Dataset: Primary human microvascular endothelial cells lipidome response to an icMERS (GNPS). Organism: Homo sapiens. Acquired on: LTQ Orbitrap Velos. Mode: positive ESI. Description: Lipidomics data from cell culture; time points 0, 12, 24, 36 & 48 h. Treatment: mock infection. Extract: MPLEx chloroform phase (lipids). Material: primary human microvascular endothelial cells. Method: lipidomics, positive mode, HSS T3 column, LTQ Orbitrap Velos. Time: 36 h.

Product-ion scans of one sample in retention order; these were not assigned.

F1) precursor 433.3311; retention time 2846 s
peak_mz	norm. int.
416.2959	6.03
415.4471	21.47
307.1842	23.36
293.1602	27.69
289.1676	88.77
288.2411	6.84
275.1286	100.00
167.0904	3.31
149.0331	35.69
141.1167	71.97
127.1131	66.85
123.1364	3.30
99.1150	17.83

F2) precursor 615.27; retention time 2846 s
peak_mz	norm. int.
607.3503	18.49
598.4622	100.00
597.7737	74.71
596.5635	15.45
592.8463	4.80
502.5957	3.37
345.3551	3.16
342.1554	21.74
341.1177	15.48
340.1451	8.42
241.2482	7.70

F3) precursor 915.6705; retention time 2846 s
peak_mz	norm. int.
844.3928	7.92
821.6069	7.06
789.9724	7.31
723.6766	6.77
660.6719	6.92
623.4738	6.19
615.9818	7.09
469.3295	100.00
468.0980	7.01
388.3484	5.97
309.2788	21.50
276.0141	6.48
227.2029	15.71
213.2657	6.45
173.2077	5.78
166.1651	6.90

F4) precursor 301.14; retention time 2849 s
peak_mz	norm. int.
284.1712	22.95
283.2369	100.00
281.7737	4.35
265.3335	3.83
259.1512	16.83
255.2265	18.21
247.1667	6.75
245.1750	32.06
241.2250	18.16
240.2484	95.65
235.1754	4.41
229.1068	6.06
227.2813	6.59
213.1003	14.40
205.2288	4.52
201.1887	8.31
195.0589	4.54
185.8906	12.51
182.8498	3.39
173.1139	7.21
138.9678	4.94
80.0462	3.13

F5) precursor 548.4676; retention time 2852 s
peak_mz	norm. int.
531.4791	44.82
530.5957	100.00
529.8995	14.60
513.3385	4.94
512.6210	7.32
502.6680	7.12
493.3600	18.02
492.5651	4.26
488.4965	5.02
473.5594	5.56
461.3691	5.96
457.5253	17.25
377.3626	6.96
300.3676	15.25
292.8132	4.68
282.3070	3.95
279.3083	4.10
264.3305	3.98
227.2593	11.91
225.1502	5.98
211.2194	4.37
205.1097	5.02

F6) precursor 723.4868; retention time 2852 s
peak_mz	norm. int.
664.4683	38.50
540.4759	100.00
309.2799	3.12
186.0781	4.73
185.0776	7.38
184.0737	40.48
146.9819	10.83

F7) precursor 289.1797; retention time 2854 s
peak_mz	norm. int.
272.2213	22.36
271.2446	100.00
247.1675	26.56
231.2816	27.05
230.1911	6.94
229.2060	16.00
227.2355	23.73
215.1417	16.94
212.2373	8.58
189.0816	14.83
179.1414	9.84
175.1850	11.56
171.0905	8.02
163.1750	14.76
151.1593	12.01
149.1122	17.43
141.1045	9.38
135.1606	8.93
124.0555	9.17
109.1440	7.60
106.1259	65.38
99.0983	10.61

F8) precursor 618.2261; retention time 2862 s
peak_mz	norm. int.
609.4845	13.43
601.5778	8.53
600.6188	87.26
599.5984	100.00
586.5021	6.76
583.1768	12.63
581.5883	10.42
573.4969	5.47
560.4864	9.36
559.5831	19.96
558.5535	5.92
545.5706	5.97
520.3618	6.02
517.6272	6.26
504.3465	8.29
488.4832	5.72
459.4982	5.77
441.4124	7.02
409.3929	7.43
307.3760	6.30
247.2281	6.04
165.1640	6.77

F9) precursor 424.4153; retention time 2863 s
peak_mz	norm. int.
407.3755	100.00
406.4371	81.40
394.4813	3.08
379.3911	9.11
368.8533	35.13
366.4183	6.56
365.3259	8.81

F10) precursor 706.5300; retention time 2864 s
peak_mz	norm. int.
186.0782	11.30
185.0775	25.34
184.0738	100.00

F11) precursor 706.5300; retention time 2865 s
peak_mz	norm. int.
688.5981	3.34
186.1233	13.87
185.0340	27.98
184.0753	100.00

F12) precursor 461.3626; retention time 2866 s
peak_mz	norm. int.
321.2133	31.32
307.2182	45.12
303.1993	70.80
302.2261	6.29
289.1174	100.00
155.1557	55.18
149.0246	11.25
141.1066	94.43

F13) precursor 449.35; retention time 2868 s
peak_mz	norm. int.
431.4490	38.09
413.3806	3.84
407.4164	3.00
391.4651	12.31
309.2943	31.23
308.2259	24.72
307.2520	8.29
291.1929	100.00
290.2007	93.85
289.1690	43.04
287.8582	3.12
165.2004	3.10
151.0957	6.29
150.0236	8.02
149.0266	11.48
142.1495	67.33
141.1540	89.89
137.1397	3.70
100.1167	21.20
99.1060	30.83

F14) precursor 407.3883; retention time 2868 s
peak_mz	norm. int.
407.3869	23.55
197.1540	16.66
179.1798	18.64
179.1436	21.42
169.1226	16.69
165.1642	29.88
165.1277	21.92
155.1070	32.69
151.1485	59.47
151.1120	24.38
141.0912	22.69
137.1328	63.87
137.0964	33.45
127.0755	30.35
123.1170	80.22
123.0807	28.61
113.0598	100.00
111.1168	24.19
109.1012	76.56
109.0648	17.29
97.1011	23.86
95.0855	48.90

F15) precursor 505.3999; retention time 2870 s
peak_mz	norm. int.
497.0641	16.08
488.4313	5.96
487.5629	100.00
477.7027	8.59
475.3638	4.23
463.8213	5.28
459.5310	4.64
454.2705	4.63
449.3577	13.16
447.4543	7.68
445.4109	3.70
431.3828	6.75
425.3454	5.82
350.2535	4.68
339.2824	6.64
310.9923	4.10
253.1766	7.82
249.1941	3.93
211.1845	4.06
168.9202	4.81
153.1785	4.04
111.0868	7.15

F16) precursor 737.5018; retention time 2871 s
peak_mz	norm. int.
284.2678	3.41
283.2636	6.52
256.2356	40.09
255.2324	93.65
228.2041	36.91
227.2010	100.00
199.1696	6.46
185.0777	3.56
184.0738	27.98

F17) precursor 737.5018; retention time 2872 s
peak_mz	norm. int.
720.5944	4.43
719.4442	7.35
596.4872	12.85
552.5162	16.89
283.2705	8.17
256.2057	23.40
255.2076	100.00
228.1374	16.03
227.1859	90.53
199.1184	4.46
184.1054	8.80

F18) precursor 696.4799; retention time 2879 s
peak_mz	norm. int.
679.4089	100.00
648.4309	32.18
640.4625	15.16

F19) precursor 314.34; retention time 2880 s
peak_mz	norm. int.
297.3061	21.78
296.3212	100.00

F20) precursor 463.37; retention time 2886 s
peak_mz	norm. int.
446.3472	14.01
445.3664	100.00
351.1538	32.35
323.1523	26.98
322.2225	21.19
309.2857	34.96
308.2084	29.10
305.1663	72.12
304.1693	53.42
303.2699	22.14
295.1662	25.71
291.1163	71.83
290.1906	82.67
289.2314	31.91
156.1361	45.83
155.1778	44.56
142.1315	58.01
141.1481	81.25
123.1513	14.25
99.1194	46.80
86.0916	24.57
85.1059	41.63

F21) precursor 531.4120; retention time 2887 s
peak_mz	norm. int.
513.3525	49.17
475.2608	3.31
345.2210	100.00
291.1406	32.25
273.1782	41.50
185.1805	3.77
167.1865	4.86
111.1000	10.54

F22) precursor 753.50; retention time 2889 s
peak_mz	norm. int.
694.4494	5.82
570.4576	41.77
569.4539	37.16
548.4762	29.08
547.4725	22.30
440.2282	3.09
309.2793	4.06
237.2220	3.68
184.0737	42.36
146.9821	100.00

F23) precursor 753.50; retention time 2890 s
peak_mz	norm. int.
736.6118	3.55
735.6804	5.93
694.5391	100.00
693.5444	44.70
655.7641	4.59
570.5125	18.33
569.5792	8.76
184.0844	3.49

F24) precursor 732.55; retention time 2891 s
peak_mz	norm. int.
715.6071	15.39
714.7129	5.05
255.2543	15.73
227.2047	13.06
186.1354	11.96
185.0730	24.82
184.0618	100.00

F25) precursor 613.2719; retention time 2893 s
peak_mz	norm. int.
596.1522	100.00
340.0030	25.56
239.2042	45.95

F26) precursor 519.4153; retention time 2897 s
peak_mz	norm. int.
513.5011	9.76
502.5042	5.23
501.4735	100.00
484.4233	3.79
475.4005	3.21
474.5492	4.48
473.4353	4.07
463.3486	12.70
461.4076	3.99
459.4617	7.20
429.6658	3.09
419.3481	3.95
402.3427	3.69
363.1073	6.49
277.2495	3.55
209.2376	3.79
151.1907	7.64

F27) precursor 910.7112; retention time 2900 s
peak_mz	norm. int.
650.5225	14.21
628.5424	13.78
341.3052	5.06
311.2947	21.04
284.0226	12.29
283.2638	23.35
283.0193	100.00
255.2325	20.42
227.2017	4.88
184.0732	3.78
133.0862	5.45

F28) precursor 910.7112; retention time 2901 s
peak_mz	norm. int.
910.7000	12.01
893.7119	4.36
892.7463	6.98
880.1850	4.64
858.0329	3.60
669.7034	4.68
668.6653	5.04
651.6335	54.10
650.5573	100.00
649.5957	14.62
629.6391	6.82
628.5647	8.88
311.3469	9.94
284.1590	5.04
282.9824	34.79
255.2106	7.72

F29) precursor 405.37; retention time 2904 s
peak_mz	norm. int.
387.4522	21.90
347.4207	3.10
294.3058	7.93
293.2871	100.00
289.1481	3.14
247.2236	6.71
149.0983	4.51

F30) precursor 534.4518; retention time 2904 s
peak_mz	norm. int.
479.2354	100.00
423.1689	24.76
420.3905	10.27
419.9715	10.12
320.0293	10.90
316.7513	11.18
252.9801	14.67
250.1414	11.32
230.1505	10.84
227.2018	39.16
149.9184	11.11
123.1174	18.65
118.1268	11.10
106.9961	71.24
105.0007	14.77

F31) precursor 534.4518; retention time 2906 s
peak_mz	norm. int.
526.0043	7.09
525.0834	4.33
517.4756	41.11
516.4742	100.00
502.6042	6.56
499.5308	3.34
498.4696	10.74
488.7847	6.75
479.2918	41.50
478.4260	7.02
476.5286	10.59
458.4112	4.24
447.2295	10.53
404.3549	5.75
348.3181	14.90
347.3651	3.99
326.3462	3.52
294.3449	3.45
293.1949	4.19
265.3276	3.52

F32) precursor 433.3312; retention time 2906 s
peak_mz	norm. int.
149.0236	100.00
123.1167	3.67
109.1012	4.61
95.0855	3.04

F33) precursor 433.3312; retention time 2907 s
peak_mz	norm. int.
416.2885	5.01
415.3560	23.93
377.3583	4.47
373.3958	3.08
335.3627	4.52
307.1573	25.51
293.1237	33.81
289.0356	87.35
275.1616	100.00
148.9897	31.01
141.0873	80.13
127.0994	69.04
99.0874	17.46
85.0827	51.61

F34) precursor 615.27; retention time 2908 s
peak_mz	norm. int.
598.0734	100.00
596.6611	4.24
342.0460	14.05
341.0779	3.19
241.2940	9.96
240.2864	6.91

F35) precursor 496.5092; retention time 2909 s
peak_mz	norm. int.
479.4627	100.00
478.4891	23.14
461.5189	4.49
440.2657	9.19
283.2499	3.51

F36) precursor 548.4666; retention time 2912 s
peak_mz	norm. int.
531.5351	27.20
530.4962	100.00
513.3905	4.99
512.5195	10.46
502.5579	3.33
493.3668	28.83
492.3519	3.52
490.4693	4.45
489.3967	4.14
473.3778	3.15
461.1996	3.69
457.5454	4.35
433.4106	3.34
432.4533	5.30
415.4761	3.31
377.3227	5.13
300.3418	4.15
298.2296	3.25
264.2619	8.85
237.2612	3.09
227.1430	6.17
151.1330	4.27

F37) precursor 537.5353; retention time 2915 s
peak_mz	norm. int.
529.4295	4.14
521.3234	8.42
520.3418	48.96
519.5554	82.04
505.3774	3.12
504.1837	11.68
501.4709	4.45
490.5144	78.95
482.3003	15.61
481.2664	100.00
479.4264	5.37
477.5067	5.98
425.2810	7.82
282.1849	4.43

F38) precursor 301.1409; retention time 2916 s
peak_mz	norm. int.
284.2149	100.00
283.2470	52.69
273.1970	37.50
260.2476	7.84
259.2634	32.18
245.2155	13.06
242.2190	5.22
241.1115	11.33
240.2968	91.46
231.0317	10.93
229.1415	5.32
227.1204	8.35
213.0822	38.89
198.9966	15.26
193.2470	7.50
175.2026	23.12
173.1291	10.02
169.1332	29.88
151.0862	23.69
137.1461	16.09
135.0553	6.84
109.0585	7.06

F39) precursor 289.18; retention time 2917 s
peak_mz	norm. int.
280.7786	14.86
273.2532	7.20
272.1862	25.32
271.3312	100.00
261.2620	14.51
251.1737	6.48
247.2165	21.58
234.0062	3.27
229.2240	63.18
219.2668	19.63
209.1583	8.95
201.2108	18.80
189.2005	5.89
177.1345	13.15
171.0929	8.06
168.1693	6.35
163.1084	6.06
157.1671	3.63
151.1115	9.96
135.0823	5.90
124.0487	9.44
112.9790	4.67

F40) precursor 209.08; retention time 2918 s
peak_mz	norm. int.
191.0422	66.85
167.0157	44.53
148.9757	100.00
139.1477	5.05

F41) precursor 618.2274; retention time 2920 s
peak_mz	norm. int.
609.0097	6.96
601.5004	28.44
600.6113	100.00
599.6102	98.24
582.7403	8.23
561.4758	7.73
560.5178	11.40
559.6523	32.18
558.6226	59.33
557.7664	18.55
555.4731	6.94
543.6795	9.31
542.5262	6.28
529.6709	6.73
525.5484	6.86
520.6652	11.54
504.4234	7.95
488.2874	7.06
408.2841	8.86
341.2840	11.85
283.2845	6.03
265.2662	6.95

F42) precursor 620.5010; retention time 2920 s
peak_mz	norm. int.
620.5024	65.67
184.0738	23.03
125.0001	3.92
104.1070	100.00

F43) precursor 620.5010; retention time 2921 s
peak_mz	norm. int.
603.5801	38.60
602.5723	100.00
601.7544	19.62
585.4332	12.57
584.5753	5.07
583.9327	5.33
581.2460	5.55
575.5188	4.12
565.3594	5.75
564.3744	45.12
563.5023	3.74
562.5936	13.17
561.4828	19.04
560.5563	10.00
559.5159	4.41
555.2449	4.35
543.4799	7.28
490.1510	4.59
401.2570	5.59
323.3346	4.09
209.1245	3.98
184.0823	14.79

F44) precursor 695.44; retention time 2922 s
peak_mz	norm. int.
695.4447	31.96
647.4218	6.02
639.3813	83.20
611.3917	3.48
591.3595	8.70
583.3192	79.93
555.3219	5.44
535.2947	4.16
527.2565	37.74
475.2986	9.68
471.1943	15.48
419.2350	39.43
363.1726	56.20
256.2359	7.02
255.2318	6.37
228.2048	7.57
227.2004	6.46
221.1539	35.40
193.1588	8.14
186.0782	25.05
185.0773	34.64
184.0737	100.00

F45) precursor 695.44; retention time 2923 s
peak_mz	norm. int.
677.5413	7.62
647.5328	83.35
639.4825	100.00
621.5497	7.26
583.3734	16.53
565.4781	3.28
475.3016	10.11
419.2492	12.20
363.2113	4.72
184.0737	3.76

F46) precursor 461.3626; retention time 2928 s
peak_mz	norm. int.
321.2672	42.36
307.1634	43.14
303.1403	98.88
301.8997	3.86
289.1525	100.00
167.0842	4.03
155.1397	83.06
149.0364	15.72
141.1242	94.53
99.1106	49.15
85.0923	40.67

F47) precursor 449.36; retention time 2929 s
peak_mz	norm. int.
431.4402	59.42
430.2973	3.33
413.4840	7.14
391.3464	14.20
361.3862	3.82
309.1612	28.61
308.2238	23.84
307.2765	8.28
291.1555	100.00
290.1594	96.29
289.0593	44.48
151.1577	8.87
149.9767	11.25
148.9885	14.40
143.1214	16.19
142.0941	68.60
141.1392	90.82
123.0723	6.93
99.0720	28.88
86.0802	15.20
85.0861	37.45

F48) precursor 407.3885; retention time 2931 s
peak_mz	norm. int.
389.3675	100.00
371.3518	11.75
361.3940	18.52
351.3098	14.42
337.3808	16.48
323.2417	30.05
309.2924	19.03
295.2171	29.59
281.2189	24.73
267.1763	23.94
253.2409	19.18
239.2180	15.89
225.1437	19.41
221.2805	9.16
211.1867	10.61
197.1092	11.77
183.2112	9.45
179.1572	9.25
169.1230	8.51
165.1718	9.23
151.1739	10.00
137.0847	10.80

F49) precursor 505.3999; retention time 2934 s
peak_mz	norm. int.
497.6535	9.67
488.3114	5.75
487.4821	100.00
486.4422	6.26
469.4902	10.43
460.3906	4.28
457.9499	7.41
450.2496	4.56
449.2510	36.91
448.2169	4.29
447.3899	17.37
445.3232	14.01
431.2260	3.93
413.4548	4.91
407.1239	10.84
405.3694	5.02
379.1528	4.36
311.3502	4.03
255.1586	6.82
239.1826	4.10
237.1041	8.87
165.0777	5.69

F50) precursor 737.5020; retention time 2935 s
peak_mz	norm. int.
720.4969	11.20
719.6506	18.95
679.6497	25.15
678.6581	99.22
677.4315	14.62
662.7991	12.35
661.6580	33.84
639.7953	9.65
625.6142	11.16
623.6304	6.70
596.4979	71.29
554.8140	8.56
552.6758	100.00
483.5739	15.55
482.4937	18.09
441.4314	7.36
340.4045	10.78
309.3698	14.42
283.3412	10.53
227.1640	8.07
184.1841	13.29
171.2079	8.97

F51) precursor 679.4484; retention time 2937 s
peak_mz	norm. int.
661.4874	5.81
623.4103	100.00
607.4362	4.82
567.3437	20.03
340.3817	13.10

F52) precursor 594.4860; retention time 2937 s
peak_mz	norm. int.
594.4867	67.92
184.0738	22.49
125.0000	3.79
104.1070	100.00

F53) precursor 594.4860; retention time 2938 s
peak_mz	norm. int.
586.4861	4.00
585.7150	43.26
577.5422	69.78
576.5552	66.50
575.8435	8.87
559.6310	10.98
558.8813	4.77
549.5707	30.57
548.7542	4.06
538.3682	100.00
537.5302	10.76
536.6228	12.09
535.5208	4.57
534.5017	5.23
531.6472	5.65
517.5010	9.34
482.2805	3.88
449.4701	3.76
309.3280	4.49
295.3690	6.60
281.2617	5.55
184.1048	17.88

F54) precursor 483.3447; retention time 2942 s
peak_mz	norm. int.
474.9885	25.09
466.5369	100.00
465.4735	95.37
464.5652	45.19
455.7762	7.65
447.5156	14.01
437.4911	7.59
427.3392	18.82
425.7454	9.92
423.4996	15.41
356.3752	9.68
344.2630	9.66
343.2779	37.07
329.3214	35.39
300.3759	12.90
295.2677	10.89
284.3434	7.58
268.2239	19.45
267.3217	77.54
239.2873	14.97
227.1836	9.86
183.1759	38.01

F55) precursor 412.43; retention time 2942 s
peak_mz	norm. int.
394.4051	100.00
384.4145	5.17
356.3887	6.33
351.3624	5.32
338.3432	11.37
310.3102	8.07
301.1416	71.00
300.3266	12.26
189.0165	12.24
171.0056	6.16
109.1013	3.68
90.0548	4.49

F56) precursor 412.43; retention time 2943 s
peak_mz	norm. int.
395.3608	19.49
394.4041	100.00
377.3375	8.26
301.1640	10.42
300.3087	4.97
167.0987	3.43

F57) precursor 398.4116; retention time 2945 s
peak_mz	norm. int.
381.4417	29.13
380.4614	100.00
370.4221	78.56
363.3840	7.92
362.2670	4.05
352.3620	5.47
343.2542	3.09
342.3728	5.25
340.2526	3.43
336.3897	3.15
327.3369	5.57
300.3633	9.50
299.1586	51.03
284.3169	3.85
273.3365	3.11
268.2971	8.11
258.2371	3.82
199.2155	9.72
195.0445	3.92

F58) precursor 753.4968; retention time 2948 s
peak_mz	norm. int.
694.4537	11.83
693.4487	5.70
649.4291	21.14
648.4143	3.36
570.4586	52.73
569.4544	35.62
548.4767	24.17
547.4725	13.82
185.0776	8.53
184.0737	100.00
146.9821	89.26

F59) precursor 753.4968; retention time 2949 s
peak_mz	norm. int.
736.5997	3.41
735.5565	7.15
707.6178	14.06
706.7469	5.68
695.5600	3.04
694.5056	100.00
693.5061	56.88
680.6006	3.29
649.5824	5.10
570.4881	21.04
569.5333	13.93
184.0178	8.89

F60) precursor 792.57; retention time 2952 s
peak_mz	norm. int.
651.6014	4.15
607.5841	100.00
606.6207	19.10
605.5629	12.56
184.0414	8.03

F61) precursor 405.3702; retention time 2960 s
peak_mz	norm. int.
388.2407	3.41
387.4058	20.79
294.3335	5.45
293.2698	100.00
289.3177	4.03

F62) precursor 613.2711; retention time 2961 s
peak_mz	norm. int.
596.2281	100.00
595.5556	65.77
594.6447	54.44
578.5806	3.16
557.3821	6.74
555.6369	5.26
483.4293	3.81
482.5047	8.25
452.4294	3.38
443.3911	3.03
357.2166	4.49
340.0897	22.60
327.3392	12.63
264.2897	6.23
239.2005	53.47
137.0897	3.02

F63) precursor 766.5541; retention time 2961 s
peak_mz	norm. int.
673.4297	3.56
661.4374	15.05
647.4205	9.81
625.5219	7.46
605.3756	12.16
549.3193	4.22
375.2496	4.22
327.3064	3.13
291.2319	5.15
284.9143	3.28
283.2614	4.46
185.0774	5.82
184.0735	100.00
133.0870	3.92
121.1002	3.23
